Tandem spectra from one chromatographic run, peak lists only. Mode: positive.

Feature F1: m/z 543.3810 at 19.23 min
- 237.041,70
- 252.867,70
- 280.718,68
- 293.124,79
- 367.264,71
- 405.964,77
- 440.516,85
- 474.105,70
- 477.215,109
- 523.521,128
- 536.898,68
- 540.820,70
- 541.434,119
- 543.387,999

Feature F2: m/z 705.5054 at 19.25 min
- 217.111,32
- 247.828,31
- 265.968,30
- 343.874,30
- 393.904,35
- 438.225,30
- 452.425,31
- 553.456,33
- 562.407,31
- 678.544,36
- 701.560,44
- 703.178,30
- 703.406,32
- 705.511,999

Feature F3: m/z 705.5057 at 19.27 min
- 189.170,40
- 200.954,38
- 241.236,45
- 334.242,41
- 384.286,39
- 407.888,38
- 418.259,41
- 491.317,40
- 511.460,42
- 604.266,40
- 639.533,44
- 662.435,43
- 688.663,71
- 705.512,999

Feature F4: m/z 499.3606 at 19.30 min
- 177.970,101
- 199.072,95
- 226.968,103
- 265.960,97
- 355.264,147
- 394.145,97
- 455.317,269
- 456.306,202
- 456.338,181
- 463.367,93
- 496.309,97
- 496.363,109
- 497.323,95
- 499.360,999

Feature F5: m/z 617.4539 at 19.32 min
- 173.078,65
- 295.062,63
- 414.964,68
- 455.300,63
- 493.718,64
- 505.073,61
- 510.559,73
- 510.919,64
- 592.909,65
- 613.039,75
- 614.332,92
- 614.524,65
- 615.578,63
- 617.460,999

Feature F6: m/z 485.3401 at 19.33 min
- 175.957,78
- 229.162,78
- 265.957,78
- 337.142,81
- 349.176,75
- 359.241,80
- 370.789,88
- 381.664,75
- 409.320,125
- 441.309,173
- 479.345,88
- 483.295,85
- 483.386,119
- 485.341,999

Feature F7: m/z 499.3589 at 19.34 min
- 217.106,86
- 244.073,86
- 255.201,90
- 258.122,90
- 353.219,101
- 374.993,105
- 387.209,95
- 399.835,94
- 443.851,90
- 455.310,299
- 456.313,193
- 496.340,99
- 497.339,134
- 499.358,999

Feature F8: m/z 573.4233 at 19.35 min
- 129.990,53
- 158.084,55
- 254.229,56
- 254.252,49
- 305.307,63
- 307.174,49
- 441.129,67
- 512.008,53
- 538.430,56
- 554.434,49
- 570.383,54
- 570.863,66
- 571.363,57
- 573.430,999

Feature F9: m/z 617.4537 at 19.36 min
- 146.122,44
- 173.084,126
- 210.859,40
- 226.956,48
- 227.958,38
- 283.004,40
- 316.247,38
- 499.000,47
- 578.689,46
- 593.457,44
- 614.375,44
- 615.460,57
- 615.562,76
- 617.458,999

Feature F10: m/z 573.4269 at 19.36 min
- 140.030,34
- 165.005,28
- 180.076,39
- 182.093,29
- 265.961,32
- 399.338,36
- 427.122,29
- 441.301,35
- 451.292,30
- 473.927,32
- 521.755,40
- 538.828,35
- 570.393,30
- 573.433,999

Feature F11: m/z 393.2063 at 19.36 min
- 171.060,73
- 189.044,75
- 212.139,92
- 235.056,65
- 261.913,73
- 268.280,67
- 277.188,87
- 284.761,70
- 308.082,67
- 348.072,82
- 376.240,82
- 390.353,67
- 391.288,78
- 393.209,999

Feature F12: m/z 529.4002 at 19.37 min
- 166.134,555
- 171.146,622
- 173.026,522
- 195.127,644
- 197.970,511
- 217.130,533
- 222.035,500
- 238.831,611
- 394.216,511
- 482.353,522
- 526.325,511
- 527.358,622
- 527.402,910
- 527.449,999

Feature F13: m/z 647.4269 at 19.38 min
- 167.010,384
- 217.101,576
- 340.353,600
- 345.178,376
- 412.212,431
- 427.282,376
- 438.229,552
- 540.427,376
- 583.531,416
- 629.510,400
- 642.611,424
- 643.363,520
- 645.449,999
- 645.491,791

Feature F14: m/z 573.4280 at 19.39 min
- 130.158,33
- 173.070,33
- 199.181,50
- 261.127,32
- 330.277,38
- 421.220,30
- 427.512,33
- 469.358,30
- 569.789,30
- 571.294,37
- 571.337,54
- 571.374,56
- 571.431,33
- 573.432,999

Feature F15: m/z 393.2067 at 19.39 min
- 116.109,49
- 171.057,77
- 215.170,54
- 237.105,58
- 241.029,47
- 265.960,44
- 294.242,63
- 331.193,50
- 368.901,55
- 374.273,55
- 377.344,55
- 391.291,50
- 393.208,999

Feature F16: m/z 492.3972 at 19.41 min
- 124.073,91
- 195.101,91
- 240.223,87
- 253.031,83
- 266.158,79
- 324.031,102
- 335.316,91
- 349.171,102
- 388.368,79
- 455.307,309
- 465.815,85
- 469.952,89
- 472.268,93
- 492.404,999

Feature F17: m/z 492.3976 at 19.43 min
- 149.130,42
- 214.971,48
- 241.084,51
- 258.023,42
- 267.156,44
- 283.281,53
- 294.160,60
- 294.946,48
- 313.221,42
- 337.156,48
- 455.007,52
- 455.316,224
- 489.327,50
- 492.404,999

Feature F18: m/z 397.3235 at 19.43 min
- 138.916,57
- 145.099,42
- 147.023,55
- 189.913,62
- 200.989,45
- 243.945,49
- 264.250,43
- 301.134,48
- 330.169,60
- 337.138,74
- 353.945,48
- 367.180,43
- 395.215,64
- 397.329,999

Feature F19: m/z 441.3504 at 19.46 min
- 173.085,49
- 204.065,51
- 357.131,55
- 371.160,56
- 378.319,55
- 400.368,54
- 438.248,72
- 438.347,77
- 438.766,54
- 439.226,64
- 439.336,59
- 439.373,112
- 439.404,74
- 441.355,999

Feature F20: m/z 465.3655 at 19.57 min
- 192.174,47
- 195.029,51
- 200.788,55
- 224.765,46
- 235.862,51
- 251.128,45
- 255.293,53
- 289.688,49
- 331.769,59
- 355.309,46
- 365.202,50
- 408.992,45
- 463.353,72
- 465.369,999

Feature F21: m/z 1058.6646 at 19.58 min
- 131.109,81
- 224.992,117
- 315.323,81
- 329.305,98
- 465.223,85
- 480.840,83
- 512.823,87
- 628.455,83
- 633.440,102
- 875.435,95
- 987.069,83
- 1046.408,98
- 1056.010,100
- 1058.662,999

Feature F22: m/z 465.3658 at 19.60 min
- 158.966,55
- 226.955,38
- 243.144,44
- 292.228,35
- 295.924,46
- 342.823,38
- 355.254,34
- 358.151,34
- 369.009,38
- 418.079,42
- 425.379,45
- 463.200,39
- 463.356,78
- 465.370,999

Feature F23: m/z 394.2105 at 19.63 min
- 167.028,481
- 185.219,599
- 201.876,427
- 234.989,509
- 237.118,381
- 238.213,445
- 329.238,899
- 341.888,554
- 374.019,345
- 391.218,400
- 391.285,363
- 392.275,545
- 392.353,400
- 394.216,999

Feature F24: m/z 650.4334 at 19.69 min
- 158.991,91
- 186.992,59
- 216.122,59
- 312.305,64
- 329.240,61
- 347.148,67
- 358.709,60
- 396.216,85
- 438.216,67
- 604.739,60
- 647.433,138
- 648.448,63
- 648.512,65
- 650.437,999

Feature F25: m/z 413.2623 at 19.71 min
- 105.071,49
- 189.022,44
- 222.789,46
- 224.053,46
- 257.243,39
- 301.145,70
- 302.137,53
- 316.162,43
- 371.164,62
- 388.404,42
- 411.230,47
- 411.307,118
- 411.334,83
- 413.265,999

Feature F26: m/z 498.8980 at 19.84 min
- 71.981,87
- 90.977,94
- 158.963,166
- 226.950,999
- 286.213,105
- 318.849,90
- 357.255,87
- 362.854,85
- 362.920,292
- 364.001,87
- 430.913,180
- 455.313,101
- 464.253,105
- 497.329,101

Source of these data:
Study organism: Microbial and fungal isolates from lichen
Instrument: maXis
Sample: material: agar culture extract
Project: Lichen isolates
